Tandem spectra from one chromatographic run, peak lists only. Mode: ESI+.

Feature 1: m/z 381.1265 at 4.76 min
{103.0573, 6%}
{104.0464, 6%}
{105.0790, 6%}
{111.1172, 5%}
{123.0902, 7%}
{132.0413, 6%}
{132.0615, 6%}
{133.0673, 5%}
{167.0560, 5%}
{177.0910, 6%}
{178.1268, 5%}
{199.0389, 6%}
{205.1452, 5%}
{206.1490, 15%}
{211.0809, 5%}
{211.1329, 6%}
{215.1171, 6%}
{227.1493, 8%}
{252.0982, 5%}
{313.2081, 9%}
{351.1967, 6%}
{381.1255, 100%}

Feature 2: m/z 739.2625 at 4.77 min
{84.0828, 7%}
{91.0568, 6%}
{176.0468, 6%}
{183.1419, 8%}
{198.1314, 6%}
{229.1522, 20%}
{252.1419, 7%}
{254.1443, 6%}
{272.1388, 6%}
{326.2032, 11%}
{331.1723, 6%}
{347.1777, 6%}
{348.1377, 7%}
{351.2171, 7%}
{360.1798, 7%}
{378.1658, 6%}
{381.1245, 100%}
{381.2230, 6%}
{382.1316, 22%}
{383.2293, 8%}
{511.2198, 6%}
{627.3101, 7%}

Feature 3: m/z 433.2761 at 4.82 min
{119.0473, 3%}
{144.0783, 3%}
{192.1353, 15%}
{225.1243, 2%}
{228.1331, 100%}
{229.1356, 14%}
{230.1384, 1%}

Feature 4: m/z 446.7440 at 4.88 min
{105.0683, 3%}
{110.0702, 13%}
{122.0953, 3%}
{144.0795, 100%}
{150.0644, 3%}
{161.1058, 20%}
{179.0907, 8%}
{183.1714, 4%}
{206.1513, 14%}
{207.0865, 3%}
{228.1358, 6%}
{231.2081, 3%}
{240.0956, 3%}
{245.1623, 31%}
{249.2191, 5%}
{257.1246, 3%}
{266.1172, 3%}
{266.2059, 5%}
{266.2432, 5%}
{307.1480, 3%}
{335.1425, 3%}
{353.1546, 3%}

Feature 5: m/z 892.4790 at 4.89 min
{110.0705, 16%}
{227.0981, 9%}
{229.1546, 9%}
{230.1546, 7%}
{266.1252, 7%}
{323.2290, 8%}
{326.2024, 9%}
{394.1802, 11%}
{412.1933, 13%}
{456.2887, 9%}
{481.2110, 15%}
{481.7293, 7%}
{550.2755, 7%}
{608.3640, 8%}
{609.2683, 20%}
{610.2673, 8%}
{618.3456, 10%}
{636.3701, 7%}
{653.3916, 7%}
{736.4287, 7%}
{874.4672, 7%}
{892.4796, 100%}

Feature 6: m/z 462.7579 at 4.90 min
{110.0707, 100%}
{144.0642, 27%}
{155.0915, 16%}
{179.0912, 15%}
{183.1738, 8%}
{197.1020, 23%}
{207.0864, 13%}
{208.0706, 9%}
{225.0964, 27%}
{255.0957, 20%}
{256.2235, 14%}
{266.1220, 9%}
{266.2096, 32%}
{271.1375, 19%}
{272.1227, 11%}
{295.2351, 10%}
{323.2295, 12%}
{325.1583, 22%}
{335.1429, 13%}
{353.1530, 24%}
{370.1773, 14%}
{391.1688, 10%}

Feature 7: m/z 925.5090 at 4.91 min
{110.0706, 33%}
{197.1011, 11%}
{225.0971, 9%}
{266.1223, 16%}
{271.1371, 9%}
{272.1218, 12%}
{289.1462, 9%}
{325.1595, 7%}
{353.1535, 13%}
{426.2036, 25%}
{427.2101, 7%}
{608.3679, 11%}
{618.3557, 10%}
{619.3572, 8%}
{636.3643, 19%}
{637.3698, 7%}
{641.2919, 12%}
{642.2935, 7%}
{653.3943, 7%}
{764.4229, 15%}
{765.4255, 14%}
{925.5086, 100%}

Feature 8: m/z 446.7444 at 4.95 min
{95.0840, 23%}
{110.0706, 100%}
{111.0718, 25%}
{133.0669, 24%}
{144.0781, 98%}
{161.1048, 23%}
{176.0800, 26%}
{179.0900, 82%}
{193.1091, 25%}
{194.1113, 23%}
{198.0865, 25%}
{207.0862, 48%}
{221.1081, 22%}
{241.0860, 27%}
{257.1192, 45%}
{258.1046, 27%}
{266.2113, 44%}
{295.2341, 49%}
{307.1452, 23%}
{335.1457, 52%}
{352.1813, 23%}
{377.1520, 26%}

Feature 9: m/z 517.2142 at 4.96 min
{129.1011, 3%}
{146.0329, 2%}
{174.0286, 3%}
{187.0613, 7%}
{229.1086, 4%}
{231.1241, 3%}
{257.1022, 13%}
{258.1027, 5%}
{261.0755, 17%}
{262.0798, 7%}
{267.1425, 3%}
{274.1741, 8%}
{275.1122, 14%}
{276.1134, 3%}
{279.0846, 5%}
{289.0726, 3%}
{307.0423, 4%}
{307.0790, 17%}
{374.1574, 100%}
{375.1613, 34%}
{376.1726, 5%}
{402.1500, 4%}

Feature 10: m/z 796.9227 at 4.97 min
{130.0643, 80%}
{131.0676, 10%}
{167.0802, 56%}
{168.0828, 6%}
{169.1319, 14%}
{184.0956, 11%}
{197.1267, 6%}
{225.0979, 8%}
{237.0868, 6%}
{243.1104, 30%}
{244.1135, 9%}
{271.1058, 19%}
{328.1825, 7%}
{437.1778, 100%}
{438.1813, 25%}
{522.2907, 5%}
{550.2607, 14%}
{617.3373, 14%}
{620.3547, 9%}
{620.8587, 7%}
{716.4047, 11%}
{796.9200, 57%}

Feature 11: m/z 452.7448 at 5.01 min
{84.0446, 36%}
{95.0838, 35%}
{110.0718, 94%}
{130.0529, 28%}
{150.0665, 40%}
{155.0916, 31%}
{175.0138, 26%}
{179.0918, 43%}
{195.1735, 100%}
{196.1747, 33%}
{207.0846, 26%}
{225.0988, 29%}
{257.1196, 30%}
{266.1203, 36%}
{268.2227, 35%}
{280.2254, 34%}
{307.1492, 36%}
{331.1241, 27%}
{335.1400, 37%}
{337.2430, 31%}
{395.0979, 27%}
{446.1784, 26%}

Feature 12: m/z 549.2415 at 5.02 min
{101.0592, 6%}
{127.0361, 5%}
{130.0632, 4%}
{155.0667, 4%}
{175.0131, 35%}
{181.0247, 3%}
{183.1474, 5%}
{193.0255, 4%}
{231.0754, 10%}
{233.0825, 5%}
{234.9772, 11%}
{257.2098, 42%}
{264.1094, 5%}
{275.0644, 15%}
{276.0661, 3%}
{309.0182, 4%}
{326.2049, 4%}
{331.1284, 100%}
{332.1322, 16%}
{333.1395, 4%}
{387.1885, 24%}
{388.1931, 6%}

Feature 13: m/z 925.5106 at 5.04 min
{110.0713, 44%}
{197.1030, 7%}
{257.1229, 5%}
{266.1219, 10%}
{275.1339, 10%}
{337.2422, 6%}
{353.1538, 9%}
{412.1920, 28%}
{413.1910, 8%}
{499.2214, 9%}
{622.3873, 7%}
{627.2771, 13%}
{628.2838, 6%}
{632.3709, 7%}
{650.3848, 12%}
{778.4393, 17%}
{779.4423, 7%}
{900.4210, 7%}
{906.4968, 12%}
{907.4926, 6%}
{922.5155, 6%}
{925.5125, 100%}

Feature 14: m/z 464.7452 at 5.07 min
{110.0714, 100%}
{123.1136, 18%}
{141.0664, 22%}
{169.0553, 28%}
{179.0921, 43%}
{207.0863, 22%}
{225.0943, 25%}
{238.0797, 16%}
{258.1084, 16%}
{266.1237, 22%}
{270.2410, 25%}
{279.1155, 16%}
{280.2267, 72%}
{281.2270, 20%}
{297.1122, 23%}
{307.1459, 16%}
{329.1304, 69%}
{335.1449, 19%}
{337.2471, 31%}
{357.1274, 23%}
{430.1775, 16%}
{436.1942, 25%}

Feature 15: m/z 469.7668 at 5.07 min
{110.0713, 100%}
{144.0644, 19%}
{150.0637, 12%}
{155.0914, 20%}
{179.0921, 14%}
{197.1017, 27%}
{225.0964, 54%}
{255.0986, 18%}
{256.0939, 14%}
{266.1240, 18%}
{270.2406, 26%}
{271.1387, 21%}
{272.1251, 15%}
{280.2254, 49%}
{307.1507, 14%}
{325.1598, 29%}
{335.1440, 17%}
{337.2460, 25%}
{353.1544, 34%}
{370.1811, 22%}
{391.1701, 12%}
{426.2048, 12%}

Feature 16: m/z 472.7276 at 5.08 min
{110.0710, 100%}
{144.0642, 21%}
{150.0652, 12%}
{155.0925, 18%}
{179.0918, 16%}
{197.1020, 38%}
{207.0865, 12%}
{225.0968, 47%}
{255.0984, 13%}
{266.1246, 17%}
{270.2398, 15%}
{271.1385, 19%}
{272.1230, 18%}
{280.2256, 54%}
{281.2293, 12%}
{307.1496, 13%}
{309.2513, 13%}
{325.1597, 37%}
{335.1452, 15%}
{337.2471, 25%}
{353.1545, 39%}
{370.1803, 20%}

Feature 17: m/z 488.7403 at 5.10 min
{110.0707, 80%}
{120.0782, 31%}
{173.0597, 31%}
{179.0930, 30%}
{224.0686, 49%}
{233.0741, 55%}
{271.1402, 47%}
{293.2223, 31%}
{301.1264, 53%}
{312.6656, 33%}
{340.1231, 35%}
{366.2054, 42%}
{434.2110, 41%}
{442.7171, 70%}
{443.2167, 41%}
{448.7156, 45%}
{451.7251, 56%}
{457.7186, 71%}
{458.2209, 48%}
{466.7282, 70%}
{479.7347, 62%}
{488.7392, 100%}

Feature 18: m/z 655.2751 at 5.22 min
{87.0606, 2%}
{87.1014, 2%}
{110.0378, 2%}
{155.0870, 2%}
{165.0651, 2%}
{175.0700, 2%}
{184.0455, 2%}
{216.0985, 2%}
{266.1760, 2%}
{310.0812, 3%}
{344.1661, 2%}
{355.1775, 2%}
{360.1956, 3%}
{361.1929, 2%}
{515.1704, 2%}
{523.2234, 3%}
{529.2355, 2%}
{561.3032, 2%}
{596.2725, 4%}
{598.2568, 2%}
{601.2808, 2%}
{655.2756, 100%}

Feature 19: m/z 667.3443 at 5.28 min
{86.0951, 12%}
{130.0648, 41%}
{159.0908, 12%}
{167.0818, 75%}
{168.0854, 15%}
{169.1341, 22%}
{197.1307, 10%}
{214.0908, 5%}
{225.1016, 11%}
{243.1134, 64%}
{244.1136, 9%}
{271.1076, 26%}
{290.1114, 10%}
{301.1350, 6%}
{308.1314, 5%}
{312.1848, 5%}
{354.1427, 14%}
{367.2137, 6%}
{391.2090, 5%}
{419.1772, 7%}
{437.1817, 100%}
{438.1850, 31%}

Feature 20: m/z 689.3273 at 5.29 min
{130.0661, 11%}
{184.1533, 11%}
{197.1304, 10%}
{211.1453, 17%}
{259.1804, 10%}
{265.1003, 8%}
{274.2707, 11%}
{281.1545, 10%}
{335.1511, 16%}
{336.1896, 10%}
{337.1003, 9%}
{419.2255, 9%}
{451.4815, 9%}
{457.2782, 8%}
{459.1671, 14%}
{460.2368, 10%}
{477.1727, 18%}
{478.1709, 10%}
{544.2481, 12%}
{590.2644, 30%}
{591.2637, 13%}
{689.3244, 100%}

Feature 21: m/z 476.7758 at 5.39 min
{110.0721, 100%}
{141.0652, 24%}
{144.0687, 40%}
{144.0766, 37%}
{150.0655, 40%}
{155.0938, 40%}
{179.0924, 22%}
{197.1028, 39%}
{225.0976, 58%}
{242.1206, 19%}
{250.1742, 26%}
{255.0968, 34%}
{266.1233, 29%}
{266.2474, 19%}
{271.1384, 40%}
{272.1234, 19%}
{294.2426, 55%}
{295.2412, 24%}
{307.1485, 22%}
{325.1659, 50%}
{335.1452, 19%}
{353.1556, 28%}

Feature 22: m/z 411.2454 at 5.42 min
{95.0876, 10%}
{105.0694, 15%}
{109.1042, 9%}
{122.0942, 25%}
{123.9638, 8%}
{130.0502, 8%}
{142.0480, 9%}
{145.0702, 8%}
{179.0407, 10%}
{192.1415, 14%}
{199.0710, 10%}
{206.1542, 65%}
{207.1338, 12%}
{243.1802, 8%}
{271.2277, 78%}
{272.2298, 27%}
{275.1863, 9%}
{308.2162, 16%}
{354.2240, 20%}
{367.2209, 16%}
{393.2325, 11%}
{411.2466, 100%}

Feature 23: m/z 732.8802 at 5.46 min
{84.0843, 11%}
{130.0647, 85%}
{159.0926, 14%}
{167.0812, 72%}
{169.1345, 21%}
{184.0978, 23%}
{197.1263, 12%}
{198.1267, 10%}
{225.1042, 20%}
{243.1120, 57%}
{271.1083, 15%}
{301.1292, 9%}
{319.1407, 13%}
{328.1874, 9%}
{418.2155, 11%}
{427.2564, 12%}
{437.1816, 100%}
{438.1839, 17%}
{550.2651, 22%}
{588.3181, 15%}
{589.3150, 10%}
{618.1990, 8%}

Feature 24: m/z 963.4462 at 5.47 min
{130.0647, 100%}
{131.0692, 11%}
{167.0809, 36%}
{168.0806, 9%}
{169.1295, 12%}
{184.0959, 35%}
{197.0857, 13%}
{197.1288, 11%}
{215.1194, 10%}
{243.1128, 34%}
{271.1069, 20%}
{296.1970, 8%}
{328.1831, 8%}
{437.1804, 97%}
{438.1831, 18%}
{439.1948, 13%}
{479.2998, 8%}
{550.2647, 10%}
{551.2688, 8%}
{688.2563, 14%}
{710.3602, 8%}
{963.4548, 13%}

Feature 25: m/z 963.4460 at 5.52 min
{130.0656, 97%}
{131.0672, 25%}
{167.0805, 73%}
{168.0883, 25%}
{169.1341, 16%}
{184.0986, 41%}
{237.0892, 25%}
{243.1142, 45%}
{244.1196, 23%}
{271.1103, 24%}
{271.2244, 32%}
{285.2456, 19%}
{325.1392, 16%}
{329.1876, 15%}
{437.1823, 100%}
{438.1871, 32%}
{439.1924, 15%}
{441.2807, 16%}
{474.2219, 14%}
{487.2178, 18%}
{550.2645, 16%}
{570.3007, 17%}

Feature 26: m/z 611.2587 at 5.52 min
{84.0819, 2%}
{95.0848, 9%}
{98.9850, 2%}
{101.0264, 2%}
{109.1024, 3%}
{111.1185, 4%}
{123.1178, 4%}
{137.1318, 2%}
{179.1822, 2%}
{193.1951, 3%}
{197.1868, 2%}
{211.2069, 3%}
{215.1980, 2%}
{229.2181, 5%}
{234.9774, 2%}
{247.2277, 2%}
{271.2259, 10%}
{285.2416, 100%}
{286.2456, 19%}
{289.2397, 2%}
{290.9991, 2%}
{481.1852, 2%}

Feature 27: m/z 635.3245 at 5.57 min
{79.0557, 6%}
{116.0670, 5%}
{123.1178, 5%}
{176.9908, 11%}
{186.1005, 5%}
{194.9998, 27%}
{197.0075, 5%}
{256.9571, 15%}
{257.0517, 5%}
{269.0406, 8%}
{274.9778, 8%}
{285.2422, 50%}
{286.2425, 8%}
{309.2384, 11%}
{330.9908, 18%}
{349.0059, 100%}
{350.0078, 13%}
{351.0161, 6%}
{433.2211, 5%}
{447.6922, 6%}
{559.1761, 6%}
{635.3236, 67%}

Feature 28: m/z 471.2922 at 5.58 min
{99.1076, 6%}
{109.0744, 5%}
{110.0732, 5%}
{115.0392, 5%}
{129.0592, 6%}
{141.0148, 5%}
{185.0688, 5%}
{203.0531, 16%}
{238.0968, 5%}
{244.0457, 5%}
{257.1199, 8%}
{265.1519, 7%}
{280.1069, 5%}
{282.0398, 5%}
{291.0775, 5%}
{303.0715, 5%}
{323.2064, 6%}
{350.1880, 5%}
{402.1688, 5%}
{411.2202, 5%}
{412.0388, 5%}
{471.2920, 100%}

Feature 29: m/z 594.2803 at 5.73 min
{95.0848, 2%}
{111.1167, 3%}
{123.1164, 2%}
{155.0071, 5%}
{207.2140, 4%}
{225.2195, 2%}
{229.1556, 2%}
{234.9774, 4%}
{243.2311, 7%}
{261.2416, 3%}
{268.2674, 2%}
{271.2269, 1%}
{278.0172, 2%}
{284.2201, 3%}
{285.2425, 3%}
{296.0298, 3%}
{299.2571, 100%}
{300.2608, 25%}
{301.2658, 6%}
{306.1950, 2%}
{381.2356, 29%}
{382.2382, 6%}

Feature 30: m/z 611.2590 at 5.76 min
{109.0985, 7%}
{127.0380, 4%}
{145.0502, 7%}
{155.0104, 15%}
{156.0143, 3%}
{173.0189, 3%}
{211.0310, 3%}
{211.2057, 6%}
{215.1365, 3%}
{229.0457, 5%}
{229.2115, 3%}
{234.9754, 3%}
{247.0595, 6%}
{285.2423, 100%}
{286.2442, 22%}
{287.2514, 7%}
{291.0049, 3%}
{309.0106, 3%}
{381.2350, 6%}
{381.2666, 3%}
{409.1760, 14%}
{421.2340, 5%}

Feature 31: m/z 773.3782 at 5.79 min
{83.0510, 2%}
{89.0603, 2%}
{92.0546, 2%}
{115.0224, 2%}
{175.0146, 15%}
{176.0176, 3%}
{231.0815, 5%}
{275.0691, 8%}
{276.0702, 3%}
{331.1308, 100%}
{332.1353, 16%}
{333.1370, 6%}
{347.1340, 2%}
{383.1582, 2%}
{383.3153, 3%}
{387.1939, 61%}
{387.2612, 2%}
{388.1953, 15%}
{389.1943, 5%}
{389.3127, 4%}
{409.1767, 6%}
{410.1804, 2%}

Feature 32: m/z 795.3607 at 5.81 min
{98.9910, 10%}
{130.0632, 13%}
{183.0063, 17%}
{225.0126, 9%}
{281.0456, 14%}
{317.0531, 12%}
{383.3237, 10%}
{388.1933, 9%}
{397.0911, 9%}
{409.1754, 100%}
{409.2664, 14%}
{410.1781, 30%}
{411.1852, 10%}
{437.1901, 19%}
{443.0903, 20%}
{444.0978, 9%}
{445.1871, 11%}
{550.9908, 9%}
{567.3145, 9%}
{643.1117, 10%}
{650.6101, 9%}
{668.8416, 9%}

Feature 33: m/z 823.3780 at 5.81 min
{120.0867, 6%}
{156.0789, 6%}
{186.0845, 5%}
{224.0947, 5%}
{285.2339, 7%}
{295.1310, 6%}
{395.2602, 10%}
{397.1901, 6%}
{409.1699, 8%}
{424.8965, 5%}
{434.1573, 5%}
{437.1929, 100%}
{438.1949, 18%}
{445.1813, 7%}
{469.8605, 5%}
{472.2505, 6%}
{479.1525, 6%}
{535.1552, 6%}
{616.1735, 15%}
{617.1846, 10%}
{649.2166, 6%}
{657.2027, 6%}

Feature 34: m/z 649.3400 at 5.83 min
{81.0710, 2%}
{95.0867, 3%}
{99.0800, 2%}
{176.9899, 3%}
{195.0020, 4%}
{256.9615, 6%}
{269.0368, 3%}
{299.2567, 21%}
{300.2625, 3%}
{308.9403, 2%}
{330.9942, 4%}
{349.0048, 40%}
{350.0099, 4%}
{352.1664, 2%}
{395.2472, 2%}
{437.1887, 3%}
{453.1962, 2%}
{487.2845, 3%}
{557.1548, 2%}
{595.3589, 2%}
{647.2603, 4%}
{649.3408, 100%}

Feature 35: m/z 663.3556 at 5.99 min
{130.0458, 3%}
{150.1441, 3%}
{197.2059, 3%}
{255.0576, 4%}
{288.1923, 3%}
{308.9502, 7%}
{319.1266, 3%}
{326.1549, 4%}
{346.9523, 5%}
{364.1459, 4%}
{364.9706, 4%}
{367.2023, 4%}
{395.2494, 11%}
{396.2526, 6%}
{397.0593, 4%}
{409.4449, 3%}
{437.1921, 28%}
{438.1935, 6%}
{589.1830, 3%}
{617.3524, 3%}
{627.4463, 3%}
{663.3544, 100%}

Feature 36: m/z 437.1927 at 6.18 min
{100.0777, 16%}
{135.1175, 12%}
{141.0879, 12%}
{144.0785, 10%}
{145.1054, 15%}
{149.0306, 12%}
{154.0516, 13%}
{192.1418, 10%}
{196.0381, 11%}
{201.0966, 11%}
{229.0774, 10%}
{291.0474, 10%}
{295.0285, 11%}
{297.0840, 10%}
{301.2108, 13%}
{303.1229, 37%}
{308.2963, 19%}
{324.0507, 10%}
{327.1101, 10%}
{363.1315, 12%}
{397.2415, 13%}
{437.1917, 100%}

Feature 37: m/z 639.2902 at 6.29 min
{97.1015, 4%}
{109.1012, 12%}
{111.1165, 5%}
{116.0972, 4%}
{125.1334, 4%}
{130.0867, 3%}
{155.0082, 11%}
{164.9324, 5%}
{173.0195, 5%}
{181.1555, 4%}
{211.0396, 4%}
{237.2165, 4%}
{239.2374, 5%}
{257.1223, 3%}
{257.2462, 4%}
{311.2610, 4%}
{313.2730, 100%}
{314.2758, 31%}
{315.2810, 8%}
{337.1069, 4%}
{437.1947, 6%}
{517.5604, 4%}

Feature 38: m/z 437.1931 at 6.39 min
{97.9692, 10%}
{110.0733, 12%}
{120.0802, 13%}
{144.0786, 10%}
{146.0729, 9%}
{149.0647, 11%}
{159.0054, 10%}
{188.9836, 10%}
{197.1306, 10%}
{253.0080, 9%}
{280.1407, 13%}
{291.1628, 11%}
{303.1178, 13%}
{303.1551, 10%}
{323.2301, 9%}
{326.0542, 10%}
{329.2240, 9%}
{335.1619, 9%}
{337.1794, 9%}
{404.7367, 9%}
{414.1606, 12%}
{437.1915, 100%}

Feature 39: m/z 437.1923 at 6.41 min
{121.0842, 6%}
{131.0678, 5%}
{153.0515, 5%}
{155.0598, 5%}
{157.0662, 5%}
{161.0597, 6%}
{179.0692, 6%}
{186.0898, 5%}
{195.1234, 6%}
{202.9937, 6%}
{210.9852, 5%}
{233.0314, 6%}
{237.0846, 7%}
{243.0502, 6%}
{262.2181, 6%}
{272.1044, 5%}
{311.1673, 5%}
{319.0818, 6%}
{325.2170, 8%}
{333.1922, 7%}
{362.1624, 6%}
{437.1931, 100%}

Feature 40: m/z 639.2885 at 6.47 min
{101.0764, 7%}
{119.0846, 7%}
{173.0228, 8%}
{195.1012, 7%}
{219.2117, 7%}
{229.0444, 10%}
{240.9691, 8%}
{257.2528, 13%}
{272.1503, 7%}
{279.1665, 7%}
{293.0617, 8%}
{313.2713, 100%}
{313.3283, 9%}
{314.2773, 12%}
{314.3205, 8%}
{323.1603, 7%}
{348.2383, 7%}
{349.0548, 7%}
{371.1603, 9%}
{376.1899, 7%}
{536.2161, 7%}
{577.0138, 7%}

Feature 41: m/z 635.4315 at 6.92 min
{133.0872, 12%}
{135.1152, 11%}
{136.1129, 11%}
{182.0420, 11%}
{211.0343, 11%}
{243.1401, 10%}
{244.1424, 11%}
{244.8696, 14%}
{260.0692, 12%}
{274.8360, 12%}
{277.2435, 11%}
{327.2934, 11%}
{363.1844, 13%}
{365.1331, 29%}
{366.1355, 14%}
{369.1600, 11%}
{397.1899, 10%}
{418.8986, 11%}
{543.6569, 11%}
{560.2018, 10%}
{624.1494, 12%}
{635.4348, 100%}

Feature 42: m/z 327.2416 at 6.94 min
{77.0381, 9%}
{93.0700, 11%}
{121.0744, 25%}
{122.0836, 13%}
{132.9588, 10%}
{160.9664, 8%}
{184.9878, 8%}
{215.1161, 26%}
{215.1487, 8%}
{216.1148, 11%}
{241.1357, 14%}
{243.1379, 8%}
{256.1508, 11%}
{269.1738, 8%}
{271.1823, 36%}
{272.1795, 18%}
{273.1842, 9%}
{291.1490, 8%}
{297.1970, 14%}
{311.2133, 12%}
{325.2101, 27%}
{327.2425, 100%}

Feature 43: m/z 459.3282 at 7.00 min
{89.0602, 3%}
{98.0676, 3%}
{98.9277, 2%}
{147.1149, 3%}
{149.1252, 3%}
{152.9704, 3%}
{165.0779, 3%}
{179.0054, 3%}
{191.0741, 3%}
{218.9764, 2%}
{229.1577, 2%}
{250.8215, 2%}
{258.1788, 3%}
{264.1562, 3%}
{271.1576, 3%}
{276.1722, 3%}
{327.2252, 3%}
{371.1793, 3%}
{387.0898, 2%}
{387.3010, 3%}
{434.1612, 2%}
{459.3295, 100%}

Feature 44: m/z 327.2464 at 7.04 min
{81.0706, 49%}
{91.0552, 57%}
{92.0619, 41%}
{95.0844, 41%}
{110.0732, 39%}
{110.1066, 44%}
{119.0872, 47%}
{133.1005, 75%}
{135.1157, 49%}
{148.1268, 41%}
{149.1277, 37%}
{151.1443, 46%}
{161.1362, 100%}
{167.1412, 39%}
{190.0314, 39%}
{194.9929, 36%}
{217.1974, 36%}
{222.1288, 36%}
{239.1028, 37%}
{275.1590, 36%}
{283.1360, 40%}
{325.2151, 72%}

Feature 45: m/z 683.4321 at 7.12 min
{140.0838, 4%}
{179.1145, 3%}
{266.1404, 3%}
{279.0559, 6%}
{297.0713, 4%}
{297.1834, 3%}
{299.0367, 3%}
{301.1398, 10%}
{301.1820, 3%}
{329.9998, 4%}
{339.1035, 3%}
{344.9153, 3%}
{349.2370, 5%}
{356.1284, 4%}
{357.1939, 3%}
{359.2163, 5%}
{381.2963, 4%}
{407.2466, 3%}
{473.1450, 4%}
{557.2935, 4%}
{570.4055, 4%}
{683.4328, 100%}

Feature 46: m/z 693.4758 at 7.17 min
{142.0315, 6%}
{155.0822, 7%}
{179.1145, 5%}
{184.9825, 5%}
{258.9102, 5%}
{286.2553, 6%}
{301.1395, 18%}
{313.2080, 7%}
{333.1996, 5%}
{349.2216, 5%}
{375.2461, 5%}
{390.7708, 5%}
{392.2103, 6%}
{413.8490, 5%}
{437.2442, 6%}
{438.1424, 5%}
{441.2727, 6%}
{460.2671, 5%}
{464.7814, 5%}
{513.1920, 5%}
{635.2107, 6%}
{693.4758, 100%}

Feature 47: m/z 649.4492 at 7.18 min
{98.9179, 2%}
{109.1024, 2%}
{121.0712, 2%}
{133.0827, 2%}
{161.0701, 2%}
{202.0535, 2%}
{207.0055, 2%}
{271.2758, 2%}
{274.9755, 2%}
{302.1628, 2%}
{325.2115, 2%}
{337.2177, 2%}
{343.2343, 2%}
{349.2372, 2%}
{369.1987, 2%}
{371.2205, 2%}
{380.1021, 2%}
{402.3292, 2%}
{467.2878, 2%}
{517.5561, 2%}
{647.4557, 2%}
{649.4508, 100%}

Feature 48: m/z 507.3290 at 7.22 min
{95.0849, 5%}
{133.0049, 4%}
{149.1328, 4%}
{160.0953, 4%}
{186.0862, 4%}
{188.1076, 4%}
{208.0909, 4%}
{212.0725, 4%}
{224.1277, 4%}
{227.1194, 4%}
{281.1966, 4%}
{301.1397, 26%}
{301.2213, 6%}
{302.1424, 6%}
{302.1975, 4%}
{323.2573, 4%}
{325.2295, 9%}
{327.2293, 4%}
{339.2321, 4%}
{372.0114, 4%}
{381.1959, 4%}
{507.3295, 100%}

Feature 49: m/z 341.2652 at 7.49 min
{93.0720, 8%}
{105.0356, 8%}
{107.0866, 8%}
{117.0715, 10%}
{118.0759, 11%}
{133.1010, 7%}
{143.0750, 6%}
{144.0810, 100%}
{145.0845, 11%}
{157.0115, 7%}
{177.1196, 7%}
{183.1003, 8%}
{191.0687, 8%}
{200.2022, 6%}
{219.1029, 7%}
{240.2323, 7%}
{255.1771, 13%}
{257.1508, 8%}
{269.1484, 7%}
{279.1433, 7%}
{296.2931, 8%}
{326.2525, 15%}

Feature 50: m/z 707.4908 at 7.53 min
{84.0857, 2%}
{155.0476, 2%}
{174.1325, 1%}
{177.0774, 2%}
{212.0927, 2%}
{216.9166, 1%}
{241.0836, 2%}
{247.2191, 2%}
{266.1633, 2%}
{283.2594, 2%}
{300.6857, 2%}
{304.2618, 2%}
{327.2313, 2%}
{339.0928, 2%}
{360.1041, 1%}
{373.2276, 2%}
{404.7369, 1%}
{470.1151, 1%}
{479.3181, 2%}
{552.3124, 1%}
{673.4097, 2%}
{707.4914, 100%}

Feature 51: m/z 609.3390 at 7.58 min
{108.0452, 2%}
{144.0570, 2%}
{164.9291, 3%}
{178.1263, 2%}
{213.1359, 2%}
{214.0627, 2%}
{219.1323, 2%}
{237.0113, 2%}
{245.1123, 2%}
{281.0829, 2%}
{295.1958, 2%}
{309.2069, 2%}
{324.2977, 2%}
{327.2278, 11%}
{328.2325, 4%}
{329.2354, 4%}
{332.2496, 2%}
{333.1705, 2%}
{349.2331, 2%}
{351.2605, 2%}
{373.2038, 2%}
{609.3384, 100%}

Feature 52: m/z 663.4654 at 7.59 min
{89.0584, 8%}
{149.0258, 7%}
{158.9653, 8%}
{166.0908, 8%}
{177.9963, 8%}
{184.9501, 7%}
{187.2060, 7%}
{195.1235, 8%}
{290.9016, 8%}
{302.1832, 8%}
{313.2092, 7%}
{321.2052, 9%}
{327.2321, 9%}
{328.2322, 8%}
{338.1195, 8%}
{341.2372, 8%}
{349.2315, 11%}
{353.2042, 8%}
{357.2406, 7%}
{430.2397, 9%}
{430.2726, 8%}
{663.4623, 100%}

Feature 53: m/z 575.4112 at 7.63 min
{80.9511, 2%}
{129.1035, 1%}
{136.1244, 1%}
{171.0613, 1%}
{177.0507, 2%}
{177.1115, 2%}
{183.1513, 1%}
{189.1692, 1%}
{214.1207, 1%}
{234.1099, 2%}
{254.1156, 1%}
{277.1409, 1%}
{292.2795, 2%}
{298.0783, 1%}
{301.1381, 2%}
{339.1903, 2%}
{349.2264, 2%}
{351.2380, 1%}
{393.2090, 2%}
{399.1135, 1%}
{438.1921, 1%}
{575.4119, 100%}

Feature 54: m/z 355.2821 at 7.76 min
{97.0722, 9%}
{129.0708, 9%}
{142.0649, 9%}
{143.1425, 8%}
{148.0908, 8%}
{155.1046, 11%}
{161.9846, 10%}
{195.0599, 8%}
{203.1826, 9%}
{211.0693, 8%}
{213.0782, 10%}
{255.0676, 11%}
{267.1275, 11%}
{269.1814, 9%}
{295.2065, 9%}
{308.2085, 9%}
{309.2249, 10%}
{311.1994, 9%}
{313.2137, 10%}
{315.2274, 9%}
{331.2147, 9%}
{355.2821, 100%}

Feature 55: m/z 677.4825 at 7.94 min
{91.0695, 3%}
{134.0949, 2%}
{149.0188, 2%}
{151.1520, 2%}
{177.1099, 2%}
{185.1343, 2%}
{248.1783, 2%}
{263.1207, 2%}
{305.2476, 2%}
{308.7637, 2%}
{321.2414, 2%}
{332.0039, 2%}
{346.1944, 2%}
{349.2390, 3%}
{350.2766, 2%}
{351.2542, 3%}
{352.2524, 2%}
{365.2565, 2%}
{372.2378, 2%}
{398.2928, 3%}
{437.1925, 2%}
{677.4822, 100%}

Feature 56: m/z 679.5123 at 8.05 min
{84.0803, 2%}
{239.9741, 2%}
{303.2214, 2%}
{305.2433, 22%}
{306.2458, 5%}
{318.9583, 2%}
{327.2279, 3%}
{349.2344, 3%}
{349.2723, 14%}
{350.1669, 2%}
{350.2713, 4%}
{351.2515, 100%}
{351.3146, 3%}
{352.2538, 17%}
{353.2012, 2%}
{353.2614, 4%}
{373.2278, 2%}
{374.7503, 2%}
{375.2545, 2%}
{378.3338, 2%}
{388.2648, 2%}
{677.4825, 8%}

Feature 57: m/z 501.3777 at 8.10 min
{87.0535, 2%}
{137.0565, 3%}
{138.9034, 2%}
{139.0393, 2%}
{140.0701, 2%}
{146.0973, 2%}
{147.1130, 2%}
{168.0439, 2%}
{236.8529, 2%}
{249.1566, 2%}
{281.1270, 2%}
{304.0876, 2%}
{309.1903, 2%}
{327.2386, 3%}
{328.2230, 4%}
{333.1969, 2%}
{359.2793, 2%}
{397.1793, 3%}
{400.2872, 2%}
{444.2529, 3%}
{487.3775, 2%}
{501.3771, 100%}

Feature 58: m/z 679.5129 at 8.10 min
{132.1035, 3%}
{158.9683, 3%}
{263.1404, 4%}
{277.1584, 3%}
{305.2451, 17%}
{321.2407, 5%}
{325.2187, 3%}
{327.2272, 5%}
{347.2918, 3%}
{349.2375, 3%}
{349.2740, 4%}
{351.2520, 100%}
{351.3048, 5%}
{352.2548, 20%}
{353.1828, 4%}
{353.2654, 16%}
{378.4112, 3%}
{412.2835, 5%}
{433.1236, 3%}
{434.2653, 6%}
{592.3817, 3%}
{677.4765, 6%}

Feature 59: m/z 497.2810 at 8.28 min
{119.0481, 3%}
{120.0805, 3%}
{146.0565, 2%}
{165.0937, 3%}
{173.0774, 3%}
{209.0788, 3%}
{221.0471, 3%}
{228.1399, 3%}
{233.1203, 3%}
{235.0515, 4%}
{293.2125, 3%}
{308.1113, 2%}
{352.2533, 2%}
{385.1552, 3%}
{405.2499, 2%}
{406.9763, 2%}
{441.2166, 27%}
{441.3200, 3%}
{442.2198, 7%}
{442.2782, 2%}
{459.2443, 2%}
{497.2804, 100%}

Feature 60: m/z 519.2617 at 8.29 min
{123.1119, 2%}
{165.1040, 2%}
{171.0281, 2%}
{175.0150, 2%}
{241.0656, 2%}
{251.0456, 11%}
{307.1107, 18%}
{308.1156, 4%}
{309.2079, 2%}
{312.9592, 2%}
{314.2159, 2%}
{327.7514, 2%}
{337.0797, 2%}
{351.0493, 2%}
{363.1726, 25%}
{364.1740, 15%}
{368.1232, 2%}
{419.2324, 5%}
{420.2354, 3%}
{441.2323, 2%}
{459.2541, 2%}
{519.2617, 100%}

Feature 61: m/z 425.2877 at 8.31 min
{81.0711, 3%}
{147.0454, 3%}
{154.0915, 2%}
{158.9982, 3%}
{170.9983, 6%}
{171.1163, 3%}
{185.1290, 2%}
{190.9263, 3%}
{225.1649, 3%}
{226.1501, 2%}
{259.0835, 2%}
{283.1619, 2%}
{287.2792, 3%}
{341.2453, 3%}
{356.1999, 3%}
{371.2109, 3%}
{380.9052, 2%}
{385.1573, 3%}
{389.3466, 3%}
{409.2971, 3%}
{410.9838, 2%}
{425.2877, 100%}

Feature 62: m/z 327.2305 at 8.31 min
{81.0676, 11%}
{123.1217, 13%}
{131.1069, 10%}
{133.1014, 11%}
{134.1100, 12%}
{143.0055, 11%}
{148.1127, 10%}
{155.0874, 11%}
{159.1411, 11%}
{168.1134, 12%}
{169.0632, 10%}
{172.0016, 10%}
{177.1650, 10%}
{180.0872, 12%}
{189.0058, 16%}
{199.1175, 11%}
{202.0509, 10%}
{234.0679, 11%}
{269.1425, 10%}
{283.2137, 11%}
{325.2682, 24%}
{327.2304, 100%}

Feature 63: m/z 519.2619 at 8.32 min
{139.0791, 3%}
{168.0155, 3%}
{191.1378, 3%}
{251.0455, 13%}
{252.0555, 6%}
{267.1927, 3%}
{288.9798, 3%}
{307.1075, 23%}
{308.1162, 5%}
{311.1260, 3%}
{325.2028, 3%}
{363.1721, 19%}
{364.1750, 6%}
{377.2711, 3%}
{380.2615, 3%}
{382.2098, 3%}
{412.2542, 3%}
{443.2523, 3%}
{459.3730, 3%}
{473.4921, 3%}
{504.2935, 3%}
{519.2614, 100%}

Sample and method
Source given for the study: environmental samples
Mass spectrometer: maXis
Preparation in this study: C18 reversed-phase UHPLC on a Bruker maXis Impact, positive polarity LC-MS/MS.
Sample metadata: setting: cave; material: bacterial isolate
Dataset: Cave Bacteria Metabolic Profiling
Accession: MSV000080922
